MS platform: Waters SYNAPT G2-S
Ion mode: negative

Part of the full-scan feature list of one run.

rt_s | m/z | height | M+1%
587 | 730.730 | 5.2e2 | -
587 | 698.779 | 4.3e2 | -
587 | 694.768 | 4.1e2 | -
587 | 343.873 | 3.8e2 | -
587 | 746.698 | 3.3e2 | -
587 | 578.869 | 3.1e2 | -
587 | 605.875 | 3.0e2 | -
587 | 353.199 | 2.7e2 | -
587 | 458.773 | 2.7e2 | -
587 | 298.886 | 1.7e2 | -
591 | 222.841 | 9.9e2 | -
591 | 426.833 | 9.7e2 | -
591 | 656.885 | 5.7e2 | -
591 | 714.758 | 5.4e2 | -
591 | 240.928 | 5.3e2 | -
591 | 720.783 | 3.3e2 | -
591 | 824.722 | 2.9e2 | -
591 | 594.751 | 2.5e2 | -
596 | 588.896 | 1.1e3 | -
596 | 358.846 | 8.5e2 | -
596 | 578.781 | 6.6e2 | -
596 | 562.808 | 6.0e2 | -
596 | 272.883 | 5.4e2 | -
596 | 510.792 | 5.3e2 | -
596 | 238.815 | 5.1e2 | -
596 | 328.809 | 4.5e2 | -
596 | 790.770 | 4.5e2 | -
596 | 526.764 | 4.0e2 | -
596 | 662.738 | 3.9e2 | -
596 | 402.908 | 3.3e2 | -
596 | 554.857 | 3.1e2 | -
596 | 307.822 | 3.0e2 | -
596 | 738.749 | 2.3e2 | -
596 | 207.898 | 2.3e2 | -
596 | 188.011 | 2.1e2 | -
596 | 340.876 | 2.1e2 | -
596 | 304.828 | 2.0e2 | -
596 | 800.654 | 2.0e2 | -
599 | 312.836 | 5.8e2 | -
599 | 201.859 | 5.8e2 | -
599 | 804.738 | 4.2e2 | -
599 | 762.768 | 4.0e2 | -
599 | 307.825 | 4.0e2 | -
599 | 612.814 | 3.2e2 | -
599 | 712.742 | 3.0e2 | -
599 | 223.841 | 3.0e2 | -
599 | 254.810 | 3.0e2 | -
599 | 142.998 | 2.8e2 | -
599 | 606.870 | 2.7e2 | -
599 | 552.778 | 2.6e2 | -
599 | 303.198 | 2.5e2 | -
599 | 732.727 | 2.4e2 | -
599 | 132.901 | 2.3e2 | -
599 | 348.817 | 2.2e2 | -
603 | 290.859 | 4.8e2 | -
603 | 710.742 | 3.5e2 | -
603 | 830.667 | 3.3e2 | -
603 | 722.778 | 3.2e2 | -
603 | 376.902 | 3.2e2 | -
603 | 799.715 | 3.2e2 | -
603 | 265.904 | 2.3e2 | -
603 | 228.903 | 2.2e2 | -
603 | 586.805 | 2.0e2 | -
603 | 256.903 | 1.7e2 | -
603 | 434.188 | 1.5e2 | -
607 | 141.924 | 4.8e2 | -
607 | 145.931 | 3.0e2 | -
611 | 426.835 | 5.2e2 | -
611 | 101.942 | 3.0e2 | -
611 | 390.784 | 2.2e2 | -
611 | 788.684 | 1.9e2 | -
616 | 145.924 | 6.9e2 | -
616 | 183.012 | 5.7e2 | -
616 | 652.789 | 5.2e2 | -
616 | 544.825 | 3.7e2 | -
616 | 558.793 | 2.7e2 | -
616 | 129.928 | 2.3e2 | -
616 | 238.813 | 1.9e2 | -
616 | 812.681 | 1.6e2 | -
619 | 756.821 | 8.1e2 | -
619 | 365.139 | 8.0e2 | -
619 | 808.830 | 5.2e2 | -
619 | 236.961 | 4.8e2 | -
619 | 202.858 | 2.4e2 | -
619 | 313.838 | 2.0e2 | -
619 | 805.726 | 1.9e2 | -
619 | 469.108 | 1.8e2 | -
619 | 546.839 | 1.5e2 | -
624 | 333.134 | 1.1e3 | -
624 | 788.770 | 7.7e2 | -
624 | 280.898 | 6.5e2 | -
624 | 369.173 | 6.1e2 | -
624 | 646.767 | 4.9e2 | -
624 | 736.750 | 4.3e2 | -
624 | 780.739 | 4.0e2 | -
624 | 806.731 | 3.5e2 | -
624 | 516.821 | 3.2e2 | -
624 | 402.906 | 3.0e2 | -
624 | 842.775 | 2.9e2 | -
624 | 772.711 | 2.4e2 | -
624 | 684.728 | 2.4e2 | -
624 | 401.122 | 1.6e2 | -
627 | 101.934 | 1.0e3 | -
627 | 292.988 | 4.9e2 | -
627 | 416.870 | 4.7e2 | -
627 | 179.055 | 2.6e2 | -
627 | 621.844 | 2.5e2 | -
627 | 128.035 | 2.5e2 | -
627 | 754.716 | 2.1e2 | -
627 | 151.013 | 1.7e2 | -
631 | 516.808 | 4.8e2 | -
631 | 766.766 | 4.0e2 | -
631 | 198.864 | 3.5e2 | -
631 | 836.686 | 3.1e2 | -
631 | 810.692 | 3.1e2 | -
631 | 170.947 | 2.3e2 | -
631 | 726.727 | 1.8e2 | -
635 | 678.800 | 6.2e2 | -
635 | 746.788 | 5.1e2 | -
635 | 652.777 | 3.3e2 | -
635 | 842.690 | 2.8e2 | -
635 | 318.951 | 2.7e2 | -
635 | 829.703 | 2.1e2 | -
635 | 396.890 | 1.6e2 | -
635 | 763.764 | 1.5e2 | -
639 | 296.871 | 3.2e2 | -
639 | 758.815 | 3.1e2 | -
639 | 800.709 | 2.2e2 | -
639 | 674.857 | 1.9e2 | -
639 | 266.930 | 1.7e2 | -
639 | 102.948 | 1.6e2 | -
644 | 225.955 | 2.7e2 | -
644 | 172.957 | 2.4e2 | -
647 | 584.792 | 5.2e2 | -
647 | 125.929 | 3.4e2 | -
647 | 294.181 | 2.8e2 | -
647 | 448.824 | 2.2e2 | -
652 | 212.911 | 8.2e2 | -
652 | 642.762 | 3.0e2 | -
652 | 612.806 | 2.6e2 | -
652 | 784.742 | 2.4e2 | -
652 | 326.186 | 2.3e2 | -
652 | 730.732 | 2.3e2 | -
652 | 758.727 | 1.4e2 | -
655 | 808.834 | 3.9e2 | -
655 | 502.843 | 3.3e2 | -
655 | 528.852 | 3.0e2 | -
655 | 814.692 | 3.0e2 | -
655 | 825.810 | 2.5e2 | -
655 | 266.934 | 2.3e2 | -
655 | 132.900 | 2.2e2 | -
655 | 224.999 | 2.2e2 | -
655 | 809.742 | 2.0e2 | -
659 | 244.975 | 4.0e2 | -
659 | 402.912 | 3.0e2 | -
659 | 754.725 | 2.2e2 | -
659 | 428.960 | 1.4e2 | -
663 | 622.849 | 3.4e2 | -
663 | 532.796 | 1.9e2 | -
663 | 600.781 | 1.9e2 | -
663 | 594.759 | 1.8e2 | -
663 | 560.802 | 1.6e2 | -
663 | 830.712 | 1.4e2 | -
667 | 773.793 | 3.1e2 | -
667 | 453.924 | 2.8e2 | -
667 | 179.055 | 2.1e2 | -
667 | 770.694 | 1.8e2 | -
672 | 840.776 | 8.3e2 | -
672 | 342.874 | 3.8e2 | -
672 | 842.774 | 3.2e2 | -
672 | 101.942 | 2.9e2 | -
672 | 848.756 | 2.0e2 | -
672 | 196.025 | 1.9e2 | -
672 | 765.757 | 1.8e2 | -
675 | 814.774 | 6.0e2 | -
675 | 789.767 | 2.8e2 | -
675 | 826.804 | 2.8e2 | -
675 | 432.844 | 2.4e2 | -
675 | 766.760 | 2.3e2 | -
675 | 225.053 | 2.2e2 | -
675 | 816.783 | 2.1e2 | -
675 | 689.831 | 1.9e2 | -
680 | 672.856 | 9.4e2 | -
680 | 432.850 | 7.3e2 | -
680 | 804.733 | 6.4e2 | -
680 | 526.855 | 5.3e2 | -
680 | 848.717 | 4.1e2 | -
680 | 662.828 | 3.5e2 | -
680 | 350.893 | 3.4e2 | -
680 | 195.064 | 2.2e2 | -
683 | 622.839 | 5.5e2 | -
683 | 806.738 | 4.4e2 | -
683 | 808.823 | 2.9e2 | -
683 | 279.162 | 2.7e2 | -
683 | 353.198 | 2.0e2 | -
683 | 167.034 | 1.9e2 | -
683 | 198.832 | 1.3e2 | -
687 | 406.852 | 4.1e2 | -
687 | 596.838 | 3.6e2 | -
687 | 796.695 | 2.6e2 | -
687 | 664.823 | 2.4e2 | -
691 | 490.813 | 2.9e2 | -
691 | 502.838 | 2.7e2 | -
691 | 805.742 | 2.6e2 | -
691 | 349.911 | 1.9e2 | -
695 | 748.783 | 3.2e2 | -
695 | 621.846 | 3.0e2 | -
695 | 560.802 | 2.7e2 | -
695 | 489.275 | 2.6e2 | -
695 | 618.755 | 2.6e2 | -
695 | 637.823 | 2.4e2 | -
695 | 323.167 | 1.9e2 | -
695 | 137.893 | 1.7e2 | -
695 | 842.742 | 1.4e2 | -
695 | 836.745 | 1.4e2 | -
695 | 107.051 | 1.3e2 | -
700 | 476.838 | 4.4e2 | -
700 | 830.756 | 4.3e2 | -
700 | 654.793 | 4.3e2 | -
700 | 816.773 | 2.9e2 | -
700 | 448.822 | 2.6e2 | -
700 | 233.972 | 2.3e2 | -
703 | 668.762 | 5.5e2 | -
703 | 794.706 | 3.4e2 | -
703 | 485.876 | 2.5e2 | -
703 | 808.736 | 2.0e2 | -
703 | 724.870 | 2.0e2 | -
703 | 830.714 | 1.7e2 | -
708 | 254.905 | 5.2e2 | -
708 | 516.805 | 3.1e2 | -
708 | 606.870 | 2.9e2 | -
708 | 238.835 | 1.4e2 | -
711 | 381.230 | 8.9e2 | -
711 | 266.934 | 3.1e2 | -
711 | 762.771 | 2.8e2 | -
711 | 836.698 | 2.4e2 | -
711 | 821.722 | 2.2e2 | -
715 | 237.945 | 4.1e2 | -
715 | 292.986 | 4.0e2 | -
715 | 600.784 | 3.6e2 | -
715 | 406.856 | 2.9e2 | -
715 | 757.819 | 2.7e2 | -
715 | 410.861 | 2.3e2 | -
715 | 822.762 | 1.8e2 | -
719 | 239.068 | 3.4e2 | -
719 | 408.850 | 2.8e2 | -
719 | 348.881 | 2.4e2 | -
719 | 308.960 | 1.5e2 | -
723 | 271.064 | 4.1e2 | -
723 | 341.004 | 2.5e2 | -
723 | 244.975 | 2.3e2 | -
723 | 181.992 | 1.4e2 | -
728 | 142.997 | 3.3e2 | -
728 | 485.870 | 3.2e2 | -
728 | 605.872 | 2.7e2 | -
728 | 781.779 | 2.6e2 | -
728 | 823.758 | 2.5e2 | -
728 | 183.006 | 2.4e2 | -
728 | 225.956 | 2.2e2 | -
728 | 168.989 | 2.1e2 | -
728 | 501.850 | 2.0e2 | -
731 | 432.849 | 6.4e2 | -
731 | 220.955 | 4.3e2 | -
731 | 606.873 | 2.9e2 | -
731 | 311.204 | 2.3e2 | -
731 | 784.752 | 1.8e2 | -
731 | 185.007 | 1.6e2 | -
736 | 736.754 | 9.2e2 | -
736 | 532.788 | 2.9e2 | -
736 | 820.695 | 2.6e2 | -
736 | 807.743 | 2.1e2 | -
736 | 796.700 | 2.1e2 | -
736 | 846.749 | 1.8e2 | -
736 | 205.937 | 1.2e2 | -
739 | 134.061 | 4.2e2 | -
739 | 386.940 | 2.7e2 | -
739 | 197.962 | 2.6e2 | -
739 | 728.717 | 2.6e2 | -
739 | 823.725 | 2.4e2 | -
739 | 136.040 | 1.7e2 | -
739 | 364.856 | 1.5e2 | -
743 | 832.750 | 5.2e2 | -
743 | 764.758 | 4.1e2 | -
743 | 642.765 | 3.8e2 | -
743 | 209.079 | 3.6e2 | -
743 | 837.701 | 2.4e2 | -
743 | 766.762 | 1.6e2 | -
743 | 512.877 | 1.6e2 | -
747 | 170.944 | 4.6e2 | -
747 | 668.768 | 4.5e2 | -
747 | 151.012 | 3.0e2 | -
747 | 844.745 | 2.7e2 | -
747 | 838.682 | 2.1e2 | -
747 | 838.733 | 1.9e2 | -
751 | 778.731 | 5.7e2 | -
751 | 558.800 | 5.7e2 | -
751 | 338.866 | 3.9e2 | -
751 | 337.205 | 2.3e2 | -
751 | 137.892 | 2.0e2 | -
751 | 834.755 | 1.8e2 | -
751 | 827.731 | 1.6e2 | -
756 | 736.749 | 6.7e2 | -
756 | 712.747 | 4.5e2 | -
756 | 726.722 | 3.4e2 | -
756 | 376.902 | 2.8e2 | -
756 | 128.035 | 2.7e2 | -
756 | 724.780 | 1.4e2 | -
759 | 157.012 | 6.3e2 | -
759 | 138.020 | 4.7e2 | -
759 | 197.991 | 1.9e2 | -
759 | 730.718 | 1.7e2 | -
759 | 444.890 | 1.6e2 | -
759 | 839.728 | 1.4e2 | -
764 | 846.716 | 6.4e2 | -
764 | 752.727 | 4.8e2 | -
764 | 642.760 | 4.3e2 | -
764 | 780.777 | 2.4e2 | -
767 | 279.163 | 7.7e2 | -
767 | 531.104 | 4.8e2 | -
767 | 395.129 | 4.7e2 | -
767 | 490.813 | 4.7e2 | -
767 | 196.024 | 4.0e2 | -
767 | 349.909 | 3.7e2 | -
767 | 165.979 | 3.1e2 | -
767 | 280.897 | 2.8e2 | -
767 | 280.167 | 2.6e2 | -
767 | 621.857 | 2.4e2 | -
771 | 321.210 | 1.1e3 | 31
771 | 474.843 | 5.7e2 | -
771 | 314.168 | 5.5e2 | -
771 | 369.128 | 2.9e2 | -
771 | 220.955 | 2.4e2 | -
771 | 492.814 | 2.4e2 | -
771 | 172.958 | 1.8e2 | -
776 | 425.257 | 7.4e2 | -
776 | 401.915 | 5.1e2 | -
776 | 364.869 | 4.6e2 | -
776 | 213.038 | 3.8e2 | -
776 | 491.357 | 3.1e2 | -
776 | 182.921 | 2.9e2 | -
776 | 353.215 | 2.5e2 | -
776 | 821.712 | 2.4e2 | -
776 | 278.971 | 1.8e2 | -
779 | 213.015 | 8.4e2 | -
779 | 167.033 | 2.7e2 | -
779 | 342.870 | 2.7e2 | -
779 | 114.934 | 1.7e2 | -
784 | 250.145 | 3.7e2 | -
784 | 132.900 | 2.5e2 | -
784 | 726.729 | 2.0e2 | -
787 | 256.903 | 3.2e2 | -
787 | 847.723 | 2.8e2 | -
792 | 129.976 | 1.1e3 | -
792 | 432.855 | 1.1e3 | -
792 | 820.711 | 9.4e2 | -
792 | 183.012 | 8.9e2 | -
792 | 322.892 | 8.7e2 | -
792 | 516.817 | 7.6e2 | -
792 | 710.749 | 6.8e2 | -
792 | 668.761 | 6.2e2 | -
792 | 351.221 | 6.2e2 | -
792 | 599.092 | 5.8e2 | -
792 | 780.735 | 5.7e2 | -
792 | 308.916 | 5.5e2 | -
792 | 447.143 | 5.1e2 | -
792 | 794.712 | 4.7e2 | -
792 | 333.938 | 3.5e2 | -
792 | 583.118 | 3.2e2 | -
792 | 683.052 | 3.2e2 | -
792 | 809.756 | 2.8e2 | -
792 | 294.182 | 2.7e2 | -
795 | 584.804 | 1.1e3 | -
795 | 722.777 | 1.1e3 | -
795 | 638.816 | 1.1e3 | -
795 | 678.802 | 1.1e3 | -
795 | 690.829 | 1.1e3 | -
795 | 736.752 | 1.0e3 | -
795 | 694.775 | 9.7e2 | -
795 | 486.869 | 9.4e2 | -
795 | 594.841 | 9.3e2 | -
795 | 806.740 | 9.3e2 | -
795 | 778.736 | 9.2e2 | -
795 | 542.827 | 9.1e2 | -
795 | 848.722 | 8.9e2 | -
795 | 662.826 | 7.1e2 | -
795 | 350.893 | 7.0e2 | -
795 | 848.765 | 6.8e2 | 66
795 | 738.753 | 5.6e2 | -
795 | 125.930 | 5.5e2 | -
795 | 544.826 | 5.0e2 | -
795 | 586.804 | 5.0e2 | -
795 | 502.841 | 5.0e2 | -
795 | 721.791 | 4.9e2 | -
795 | 822.715 | 4.8e2 | -
795 | 515.129 | 4.7e2 | -
795 | 670.766 | 4.4e2 | -
795 | 600.778 | 4.0e2 | -
795 | 460.865 | 3.9e2 | -
795 | 265.950 | 3.6e2 | -
795 | 250.965 | 3.6e2 | -
